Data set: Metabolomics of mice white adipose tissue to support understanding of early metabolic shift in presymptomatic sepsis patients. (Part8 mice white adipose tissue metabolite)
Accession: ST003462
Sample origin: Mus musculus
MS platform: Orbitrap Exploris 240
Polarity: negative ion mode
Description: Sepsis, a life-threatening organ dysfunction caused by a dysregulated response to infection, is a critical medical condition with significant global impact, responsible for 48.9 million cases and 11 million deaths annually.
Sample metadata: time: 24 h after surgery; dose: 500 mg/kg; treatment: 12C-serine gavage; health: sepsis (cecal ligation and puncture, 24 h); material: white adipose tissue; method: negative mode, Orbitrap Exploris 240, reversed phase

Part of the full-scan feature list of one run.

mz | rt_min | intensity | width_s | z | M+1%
480.145 | 5.52 | 1.7e5 | 3 | - | -
308.024 | 5.53 | 1.2e6 | 4 | 1 | 13
297.995 | 5.53 | 8.5e5 | 3 | 1 | 8
616.291 | 5.53 | 5.8e5 | 3 | - | -
513.163 | 5.53 | 3.6e5 | 3 | 1 | 25
437.144 | 5.53 | 2.7e5 | 3 | - | -
326.060 | 5.53 | 2.6e5 | 4 | - | -
171.116 | 5.53 | 2.5e5 | 3 | - | -
321.001 | 5.53 | 2.1e5 | 4 | - | -
570.285 | 5.53 | 2.0e5 | 3 | - | -
443.162 | 5.54 | 9.9e5 | 3 | - | -
558.161 | 5.54 | 8.5e5 | 4 | 1 | 26
489.167 | 5.54 | 5.7e5 | 3 | - | -
512.156 | 5.54 | 3.9e5 | 4 | - | -
363.050 | 5.54 | 3.1e5 | 5 | 1 | 13
376.011 | 5.54 | 1.9e5 | 4 | - | -
386.040 | 5.54 | 1.8e5 | 4 | - | -
331.030 | 5.54 | 1.7e5 | 4 | - | -
433.133 | 5.54 | 1.5e5 | 3 | - | -
307.016 | 5.55 | 5.5e5 | 5 | - | -
385.032 | 5.55 | 2.6e5 | 3 | - | -
309.013 | 5.55 | 1.8e5 | 3 | - | -
316.038 | 5.55 | 1.8e5 | 3 | - | -
206.973 | 5.56 | 9.6e5 | 103 | 1 | 6
160.842 | 5.56 | 6.1e5 | 5 | 1 | 4
126.881 | 5.56 | 3.8e5 | 5 | - | -
128.878 | 5.56 | 2.6e5 | 5 | - | -
187.861 | 5.56 | 2.3e5 | 4 | - | -
164.836 | 5.56 | 2.0e5 | 15 | - | -
170.833 | 5.57 | 1.7e5 | 81 | - | -
219.845 | 5.58 | 2.8e5 | 84 | - | -
225.897 | 5.61 | 1.9e6 | 67 | 1 | 3
125.873 | 5.61 | 1.7e6 | 24 | - | -
137.899 | 5.61 | 5.4e5 | 68 | - | -
207.931 | 5.61 | 2.9e5 | 38 | - | -
197.902 | 5.61 | 2.9e5 | 40 | - | -
161.850 | 5.61 | 2.5e5 | 74 | - | -
123.902 | 5.61 | 1.7e5 | 102 | - | -
221.842 | 5.68 | 2.0e5 | 79 | - | -
215.868 | 5.73 | 1.7e6 | 94 | - | -
205.840 | 5.73 | 6.5e5 | 74 | - | -
207.837 | 5.73 | 6.2e5 | 74 | - | -
209.834 | 5.73 | 2.2e5 | 74 | - | -
219.863 | 5.73 | 1.9e5 | 84 | - | -
229.874 | 5.75 | 3.1e5 | 93 | - | -
218.103 | 5.80 | 8.3e5 | 3 | 1 | 10
306.992 | 5.80 | 2.9e5 | 3 | - | -
271.015 | 5.80 | 1.9e5 | 3 | - | -
239.903 | 5.84 | 1.9e5 | 68 | - | -
102.949 | 5.91 | 3.5e5 | 17 | - | -
129.867 | 5.93 | 1.6e5 | 99 | - | -
172.991 | 5.96 | 6.7e5 | 3 | - | -
68.996 | 6.13 | 7.3e5 | 28 | - | -
102.949 | 6.13 | 3.8e5 | 10 | - | -
301.914 | 6.30 | 2.1e5 | 3 | - | -
311.943 | 6.30 | 1.8e5 | 3 | - | -
135.902 | 6.45 | 1.6e6 | 68 | 1 | 1
100.934 | 6.46 | 4.3e5 | 23 | - | -
68.996 | 6.47 | 8.1e5 | 20 | - | -
197.890 | 6.48 | 1.7e5 | 103 | - | -
172.868 | 6.50 | 2.4e5 | 98 | - | -
230.997 | 6.53 | 7.0e5 | 3 | - | -
157.899 | 6.61 | 1.7e5 | 27 | - | -
125.873 | 6.62 | 1.5e6 | 67 | - | -
217.866 | 6.62 | 1.1e6 | 94 | - | -
127.870 | 6.62 | 1.0e6 | 95 | - | -
100.934 | 6.62 | 4.6e5 | 3 | - | -
201.889 | 6.62 | 2.7e5 | 61 | - | -
163.847 | 6.62 | 2.4e5 | 74 | - | -
238.875 | 6.62 | 2.1e5 | 96 | - | -
224.895 | 6.62 | 1.9e5 | 61 | - | -
148.879 | 6.62 | 1.9e5 | 80 | - | -
228.846 | 6.62 | 1.6e5 | 40 | - | -
203.886 | 6.62 | 1.6e5 | 59 | - | -
68.996 | 6.63 | 8.6e5 | 10 | - | -
68.996 | 6.68 | 1.1e6 | 21 | - | -
155.874 | 6.68 | 3.8e5 | 101 | - | -
157.872 | 6.68 | 2.4e5 | 97 | - | -
126.881 | 6.71 | 3.3e5 | 33 | - | -
185.845 | 6.72 | 2.3e5 | 39 | - | -
170.871 | 6.73 | 3.6e5 | 102 | - | -
183.848 | 6.73 | 3.4e5 | 29 | - | -
929.133 | 6.80 | 1.6e5 | 3 | 3 | 187
193.877 | 6.83 | 2.4e5 | 67 | - | -
186.114 | 6.85 | 4.0e5 | 3 | - | -
100.934 | 6.89 | 3.2e5 | 6 | - | -
248.887 | 6.89 | 1.5e5 | 72 | - | -
192.993 | 6.92 | 2.2e5 | 57 | - | -
149.887 | 6.92 | 2.1e5 | 37 | - | -
182.897 | 6.92 | 1.7e5 | 103 | - | -
243.890 | 6.93 | 1.9e5 | 61 | - | -
167.928 | 6.95 | 3.2e5 | 35 | - | -
234.924 | 6.95 | 1.5e5 | 33 | - | -
180.900 | 6.97 | 5.0e5 | 194 | - | -
173.082 | 7.01 | 3.0e5 | 3 | - | -
68.996 | 7.02 | 1.0e6 | 3 | - | -
100.934 | 7.02 | 4.0e5 | 3 | - | -
244.985 | 7.03 | 2.6e5 | 3 | - | -
68.996 | 7.07 | 1.1e6 | 3 | - | -
213.915 | 7.11 | 2.0e5 | 34 | - | -
211.918 | 7.12 | 5.7e5 | 35 | - | -
102.949 | 7.13 | 3.3e5 | 46 | - | -
239.092 | 7.19 | 2.0e5 | 3 | - | -
298.943 | 7.23 | 9.5e6 | 3 | 1 | 4
138.020 | 7.24 | 9.3e5 | 3 | 1 | 8
211.098 | 7.24 | 2.8e5 | 3 | 1 | 10
183.005 | 7.24 | 1.5e5 | 3 | - | -
185.082 | 7.26 | 1.5e5 | 5 | - | -
309.963 | 7.27 | 4.2e5 | 3 | 1 | 15
299.935 | 7.27 | 2.3e5 | 3 | - | -
187.098 | 7.29 | 3.9e6 | 3 | 1 | 10
223.028 | 7.29 | 8.0e5 | 3 | - | -
241.039 | 7.29 | 2.9e5 | 3 | - | -
339.956 | 7.29 | 1.9e5 | 3 | 1 | 17
125.097 | 7.29 | 1.7e5 | 3 | - | -
171.103 | 7.32 | 9.4e5 | 3 | 1 | 11
100.934 | 7.36 | 9.4e5 | 9 | - | -
214.145 | 7.37 | 2.1e5 | 3 | - | -
412.207 | 7.39 | 1.3e6 | 3 | 1 | 20
361.209 | 7.39 | 9.4e5 | 3 | 1 | 15
344.219 | 7.39 | 7.0e5 | 3 | 1 | 18
298.214 | 7.39 | 4.8e5 | 3 | 1 | 12
334.190 | 7.39 | 4.3e5 | 3 | 1 | 17
253.192 | 7.39 | 2.9e5 | 3 | - | -
223.028 | 7.40 | 4.4e5 | 3 | - | -
236.096 | 7.40 | 2.2e5 | 3 | - | -
385.961 | 7.41 | 3.9e5 | 3 | 1 | 21
287.198 | 7.41 | 2.1e5 | 3 | - | -
309.101 | 7.45 | 3.1e5 | 3 | - | -
201.113 | 7.50 | 3.1e5 | 3 | - | -
435.958 | 7.53 | 1.6e5 | 3 | - | -
228.160 | 7.56 | 2.0e5 | 3 | - | -
250.976 | 7.59 | 3.7e5 | 3 | - | -
134.987 | 7.59 | 1.7e5 | 3 | - | -
68.996 | 7.60 | 1.4e6 | 29 | - | -
309.101 | 7.64 | 2.5e5 | 4 | - | -
102.949 | 7.65 | 3.3e5 | 26 | - | -
299.198 | 7.68 | 2.1e5 | 3 | - | -
215.129 | 7.69 | 2.8e5 | 3 | - | -
242.176 | 7.72 | 1.6e6 | 3 | 1 | 13
387.099 | 7.72 | 2.0e5 | 3 | - | -
297.047 | 7.73 | 3.5e5 | 3 | 1 | 16
403.945 | 7.73 | 3.3e5 | 4 | - | -
413.975 | 7.74 | 1.0e6 | 3 | 1 | 30
68.996 | 7.75 | 1.5e6 | 9 | - | -
100.934 | 7.78 | 1.6e6 | 11 | - | -
135.902 | 7.79 | 1.7e6 | 16 | - | -
459.980 | 7.80 | 2.2e5 | 3 | - | -
383.982 | 7.83 | 7.1e6 | 3 | 1 | 21
373.953 | 7.83 | 2.8e6 | 3 | 1 | 21
396.960 | 7.83 | 6.7e5 | 3 | 1 | 22
381.987 | 7.83 | 4.8e5 | 3 | 1 | 14
451.970 | 7.83 | 2.4e5 | 3 | - | -
371.958 | 7.83 | 1.9e5 | 3 | - | -
363.925 | 7.83 | 1.8e5 | 3 | - | -
370.003 | 7.83 | 1.6e5 | 3 | - | -
427.989 | 7.83 | 1.5e5 | 3 | - | -
100.934 | 7.84 | 1.6e6 | 3 | - | -
394.889 | 7.86 | 4.9e5 | 90 | - | -
68.996 | 7.90 | 1.3e6 | 5 | - | -
488.238 | 7.91 | 3.8e5 | 3 | - | -
100.934 | 7.94 | 1.5e6 | 10 | - | -
123.902 | 7.94 | 1.8e5 | 25 | - | -
293.176 | 7.97 | 6.0e5 | 3 | 1 | 18
102.949 | 7.97 | 3.5e5 | 22 | - | -
428.070 | 7.97 | 2.3e5 | 3 | - | -
438.099 | 7.97 | 1.7e5 | 3 | - | -
207.139 | 8.01 | 1.0e6 | 3 | 1 | 14
100.934 | 8.02 | 1.5e6 | 5 | - | -
239.129 | 8.02 | 3.1e5 | 3 | - | -
331.249 | 8.03 | 3.0e5 | 3 | 1 | 20
429.988 | 8.05 | 2.7e5 | 3 | - | -
419.959 | 8.05 | 1.9e5 | 3 | - | -
68.996 | 8.07 | 1.3e6 | 13 | - | -
100.934 | 8.11 | 1.5e6 | 5 | - | -
334.010 | 8.11 | 1.6e5 | 3 | - | -
390.044 | 8.12 | 3.2e5 | 3 | - | -
380.015 | 8.12 | 3.1e5 | 3 | - | -
346.054 | 8.13 | 1.6e5 | 3 | - | -
411.305 | 8.14 | 2.4e5 | 3 | - | -
349.836 | 8.18 | 1.8e5 | 74 | - | -
68.996 | 8.19 | 1.1e6 | 3 | - | -
326.903 | 8.20 | 4.2e5 | 91 | - | -
194.082 | 8.24 | 3.0e5 | 3 | - | -
100.934 | 8.26 | 1.5e6 | 9 | - | -
211.918 | 8.26 | 1.3e6 | 67 | - | -
68.996 | 8.26 | 1.1e6 | 4 | - | -
238.875 | 8.26 | 3.5e5 | 61 | - | -
458.001 | 8.28 | 3.0e6 | 3 | 1 | 29
447.972 | 8.28 | 1.0e6 | 3 | 1 | 33
470.979 | 8.28 | 2.3e5 | 3 | - | -
456.006 | 8.28 | 1.7e5 | 3 | - | -
336.859 | 8.29 | 9.4e5 | 86 | - | -
534.805 | 8.29 | 1.5e5 | 56 | - | -
618.764 | 8.30 | 2.2e5 | 76 | - | -
404.846 | 8.30 | 1.7e5 | 86 | - | -
193.877 | 8.31 | 2.5e5 | 76 | - | -
472.834 | 8.35 | 5.6e5 | 86 | 1 | 14
258.916 | 8.35 | 4.1e5 | 86 | - | -
326.830 | 8.36 | 3.1e5 | 90 | - | -
540.822 | 8.36 | 2.5e5 | 80 | 1 | 18
149.887 | 8.37 | 2.2e5 | 61 | - | -
335.862 | 8.38 | 1.8e5 | 76 | - | -
253.919 | 8.38 | 1.7e5 | 82 | - | -
197.890 | 8.40 | 1.6e5 | 76 | - | -
180.973 | 8.41 | 4.5e5 | 86 | - | -
343.260 | 8.41 | 2.8e5 | 3 | - | -
203.906 | 8.42 | 3.0e5 | 76 | - | -
328.213 | 8.43 | 1.7e5 | 3 | - | -
235.926 | 8.45 | 2.3e6 | 74 | - | -
145.931 | 8.45 | 2.2e6 | 72 | - | -
100.934 | 8.45 | 1.7e6 | 8 | - | -
221.947 | 8.45 | 1.6e6 | 71 | 1 | 5
167.928 | 8.45 | 6.8e5 | 63 | - | -
213.915 | 8.45 | 4.3e5 | 63 | - | -
101.941 | 8.45 | 2.9e5 | 71 | - | -
142.914 | 8.45 | 2.5e5 | 24 | - | -
289.934 | 8.45 | 2.1e5 | 62 | - | -
228.846 | 8.45 | 1.6e5 | 57 | - | -
177.957 | 8.46 | 7.6e5 | 72 | - | -
123.902 | 8.46 | 2.1e5 | 46 | - | -
143.935 | 8.46 | 1.5e5 | 70 | - | -
157.899 | 8.47 | 2.1e5 | 63 | - | -
243.890 | 8.47 | 2.0e5 | 70 | - | -
476.776 | 8.47 | 2.0e5 | 120 | 1 | 14
192.993 | 8.48 | 3.8e5 | 65 | - | -
239.067 | 8.48 | 3.6e5 | 3 | - | -
307.856 | 8.48 | 2.7e5 | 80 | - | -
127.870 | 8.51 | 9.3e5 | 63 | - | -
265.148 | 8.52 | 3.9e6 | 3 | 1 | 12
333.136 | 8.52 | 1.7e5 | 3 | - | -
350.125 | 8.53 | 1.7e5 | 3 | - | -
297.153 | 8.58 | 2.1e6 | 7 | 1 | 16
416.847 | 8.58 | 1.5e5 | 79 | - | -
169.925 | 8.59 | 2.3e5 | 65 | - | -
365.140 | 8.59 | 1.5e5 | 7 | - | -
135.902 | 8.60 | 2.4e6 | 58 | - | -
225.897 | 8.60 | 2.2e6 | 68 | - | -
100.934 | 8.60 | 1.7e6 | 10 | - | -
125.873 | 8.60 | 1.4e6 | 62 | - | -
215.869 | 8.60 | 1.4e6 | 62 | - | -
129.936 | 8.60 | 7.9e5 | 73 | - | -
227.894 | 8.60 | 7.0e5 | 69 | - | -
144.923 | 8.60 | 6.0e5 | 71 | - | -
173.926 | 8.60 | 3.7e5 | 78 | - | -
207.837 | 8.60 | 3.2e5 | 57 | - | -
205.840 | 8.60 | 2.8e5 | 59 | - | -
119.908 | 8.60 | 2.1e5 | 17 | - | -
279.905 | 8.60 | 2.0e5 | 57 | - | -
252.916 | 8.60 | 1.8e5 | 57 | - | -
226.892 | 8.60 | 1.8e5 | 57 | - | -
217.866 | 8.61 | 8.9e5 | 62 | - | -
137.899 | 8.61 | 7.2e5 | 68 | - | -
224.896 | 8.61 | 5.1e5 | 59 | - | -
234.924 | 8.61 | 4.5e5 | 63 | - | -
201.889 | 8.61 | 4.3e5 | 65 | - | -
148.879 | 8.61 | 3.9e5 | 61 | - | -
248.904 | 8.61 | 2.9e5 | 65 | - | -
203.886 | 8.61 | 2.6e5 | 57 | - | -
206.973 | 8.63 | 1.1e6 | 67 | - | -
158.908 | 8.64 | 2.0e5 | 64 | - | -
320.886 | 8.65 | 2.9e5 | 67 | - | -
100.934 | 8.68 | 1.6e6 | 7 | - | -
313.239 | 8.69 | 2.2e5 | 3 | - | -
242.944 | 8.70 | 1.8e5 | 60 | - | -
163.929 | 8.76 | 1.7e5 | 69 | - | -
68.996 | 8.78 | 2.4e6 | 31 | - | -
546.199 | 8.78 | 8.2e5 | 3 | 1 | 45
388.155 | 8.78 | 1.5e5 | 3 | - | -
299.919 | 8.79 | 6.7e5 | 8 | - | -
538.166 | 8.79 | 3.5e5 | 6 | - | -
693.211 | 8.79 | 2.9e5 | 6 | - | -
559.176 | 8.79 | 1.8e5 | 6 | - | -
624.216 | 8.79 | 1.7e5 | 6 | - | -
547.281 | 8.80 | 7.3e5 | 6 | - | -
536.171 | 8.80 | 5.2e5 | 6 | - | -
541.263 | 8.80 | 3.5e5 | 5 | 1 | 32
501.202 | 8.80 | 2.0e5 | 5 | - | -
527.275 | 8.80 | 1.9e5 | 5 | 1 | 56
403.953 | 8.80 | 1.9e5 | 8 | - | -
609.251 | 8.80 | 1.8e5 | 5 | - | -
658.164 | 8.80 | 1.7e5 | 5 | 1 | 68
627.225 | 8.80 | 1.7e5 | 6 | - | -
561.232 | 8.80 | 1.7e5 | 4 | - | -
113.989 | 8.80 | 1.5e5 | 8 | - | -
411.305 | 8.81 | 6.3e7 | 3 | 1 | 26
457.311 | 8.81 | 5.5e7 | 3 | 1 | 27
823.618 | 8.81 | 2.1e7 | 3 | 1 | 52
447.282 | 8.81 | 7.0e6 | 3 | 1 | 28
474.301 | 8.81 | 5.9e6 | 3 | 1 | 28
525.299 | 8.81 | 5.1e6 | 4 | 1 | 30
845.600 | 8.81 | 4.4e6 | 3 | 1 | 59
479.293 | 8.81 | 2.9e6 | 5 | 1 | 26
202.079 | 8.81 | 2.7e6 | 4 | 1 | 12
511.230 | 8.81 | 1.6e6 | 5 | 1 | 42
557.234 | 8.81 | 1.3e6 | 6 | 1 | 35
859.595 | 8.81 | 1.2e6 | 3 | 1 | 63
876.530 | 8.81 | 1.2e6 | 4 | 1 | 68
470.288 | 8.81 | 1.2e6 | 4 | 1 | 29
100.934 | 8.81 | 1.1e6 | 10 | - | -
552.234 | 8.81 | 1.0e6 | 4 | 1 | 44
923.543 | 8.81 | 9.8e5 | 3 | 1 | 52
91.514 | 8.81 | 9.0e5 | 2 | - | -
540.234 | 8.81 | 7.0e5 | 5 | 1 | 38
130.944 | 8.81 | 7.0e5 | 4 | - | -
912.507 | 8.81 | 6.9e5 | 4 | - | -
913.512 | 8.81 | 6.6e5 | 4 | 1 | 69
410.299 | 8.81 | 5.6e5 | 4 | - | -
543.258 | 8.81 | 5.2e5 | 3 | 1 | 34
421.227 | 8.81 | 4.6e5 | 5 | 1 | 23
456.304 | 8.81 | 4.5e5 | 4 | - | -
523.289 | 8.81 | 4.1e5 | 3 | 1 | 28
737.498 | 8.81 | 3.8e5 | 3 | - | -
496.284 | 8.81 | 3.7e5 | 3 | 1 | 31
598.239 | 8.81 | 3.4e5 | 4 | 1 | 32
110.976 | 8.81 | 3.2e5 | 4 | - | -
913.586 | 8.81 | 3.2e5 | 5 | 1 | 47
822.612 | 8.81 | 3.2e5 | 3 | - | -
539.173 | 8.81 | 3.1e5 | 5 | - | -
579.218 | 8.81 | 3.1e5 | 6 | 1 | 39
738.500 | 8.81 | 3.0e5 | 3 | - | -
709.466 | 8.81 | 2.5e5 | 3 | - | -
906.541 | 8.81 | 2.3e5 | 3 | - | -
494.229 | 8.81 | 2.3e5 | 3 | - | -
677.461 | 8.81 | 2.2e5 | 3 | - | -
555.195 | 8.81 | 1.8e5 | 4 | - | -
565.239 | 8.81 | 1.7e5 | 5 | - | -
751.513 | 8.81 | 1.7e5 | 3 | - | -
557.197 | 8.81 | 1.6e5 | 4 | - | -
136.863 | 8.81 | 1.6e5 | 9 | - | -
530.205 | 8.81 | 1.6e5 | 4 | - | -
833.540 | 8.81 | 1.5e5 | 3 | - | -
311.169 | 8.82 | 1.9e6 | 5 | 1 | 21
723.482 | 8.82 | 1.5e6 | 3 | 1 | 58
537.176 | 8.82 | 4.5e5 | 5 | - | -
265.148 | 8.82 | 2.6e5 | 5 | - | -
203.087 | 8.82 | 2.6e5 | 4 | - | -
188.942 | 8.82 | 1.7e5 | 8 | - | -
68.996 | 8.83 | 2.5e6 | 6 | - | -
625.224 | 8.83 | 6.0e5 | 6 | 1 | 30
657.161 | 8.83 | 4.3e5 | 6 | - | -
615.268 | 8.83 | 1.9e5 | 6 | - | -
703.166 | 8.83 | 1.9e5 | 5 | - | -
560.183 | 8.83 | 1.9e5 | 5 | - | -
620.223 | 8.83 | 1.7e5 | 5 | 1 | 43
556.228 | 8.84 | 1.8e6 | 6 | - | -
721.487 | 8.84 | 3.6e5 | 3 | - | -
548.284 | 8.84 | 2.1e5 | 5 | - | -
725.148 | 8.84 | 1.9e5 | 6 | 1 | 34
309.174 | 8.85 | 4.0e6 | 4 | 1 | 14
546.199 | 8.85 | 9.2e5 | 3 | - | -
102.949 | 8.85 | 4.1e5 | 219 | - | -
548.196 | 8.85 | 2.8e5 | 3 | - | -
569.206 | 8.85 | 2.0e5 | 2 | - | -
446.162 | 8.85 | 1.7e5 | 3 | - | -
532.020 | 8.94 | 1.7e6 | 4 | 1 | 40
100.934 | 8.94 | 1.7e6 | 4 | - | -
521.991 | 8.94 | 6.5e5 | 3 | 1 | 41
544.998 | 8.94 | 1.6e5 | 3 | - | -
311.169 | 8.97 | 4.0e6 | 7 | 1 | 21
379.156 | 8.97 | 2.8e5 | 7 | 1 | 23
68.996 | 9.01 | 1.2e6 | 6 | - | -
408.101 | 9.06 | 2.2e5 | 3 | - | -
418.130 | 9.06 | 1.6e5 | 4 | - | -
353.200 | 9.07 | 2.2e6 | 4 | 1 | 18
68.996 | 9.08 | 1.5e6 | 6 | - | -
436.132 | 9.08 | 7.7e5 | 5 | 1 | 22
446.161 | 9.08 | 6.7e5 | 5 | 1 | 26
393.249 | 9.08 | 3.8e5 | 5 | 1 | 22
459.139 | 9.08 | 2.1e5 | 4 | 1 | 35
495.116 | 9.08 | 1.9e5 | 5 | 1 | 27
472.109 | 9.09 | 4.6e5 | 4 | 1 | 19
443.332 | 9.14 | 3.6e5 | 4 | 1 | 31
532.220 | 9.14 | 2.3e5 | 3 | 1 | 26
542.249 | 9.14 | 2.1e5 | 4 | 1 | 32
421.227 | 9.19 | 3.8e6 | 4 | 1 | 23
489.214 | 9.19 | 1.7e5 | 4 | 1 | 27
397.227 | 9.20 | 1.0e6 | 3 | 1 | 21
68.996 | 9.26 | 1.5e6 | 15 | - | -
709.991 | 9.26 | 1.9e5 | 4 | 1 | 33
398.072 | 9.27 | 6.3e5 | 4 | 1 | 19
408.101 | 9.27 | 3.3e5 | 4 | 1 | 24
421.079 | 9.27 | 2.0e5 | 4 | - | -
100.934 | 9.28 | 1.8e6 | 20 | - | -
441.253 | 9.29 | 7.3e5 | 3 | 1 | 24
485.279 | 9.35 | 4.6e5 | 4 | 1 | 24
293.179 | 9.43 | 1.9e6 | 4 | 1 | 13
529.305 | 9.43 | 3.0e5 | 4 | 1 | 31
492.195 | 9.43 | 2.0e5 | 11 | 1 | 29
135.902 | 9.44 | 2.5e6 | 38 | 1 | 1
100.934 | 9.44 | 2.0e6 | 6 | - | -
482.166 | 9.44 | 2.4e5 | 9 | 1 | 32
325.184 | 9.45 | 4.5e6 | 7 | 1 | 20
393.172 | 9.45 | 2.8e5 | 7 | 1 | 24
68.996 | 9.48 | 1.3e6 | 7 | - | -
573.332 | 9.49 | 1.9e5 | 4 | 1 | 31
68.996 | 9.54 | 1.2e6 | 4 | - | -
68.996 | 9.57 | 1.2e6 | 6 | - | -
100.934 | 9.61 | 1.9e6 | 9 | - | -
186.904 | 9.61 | 1.6e5 | 13 | - | -
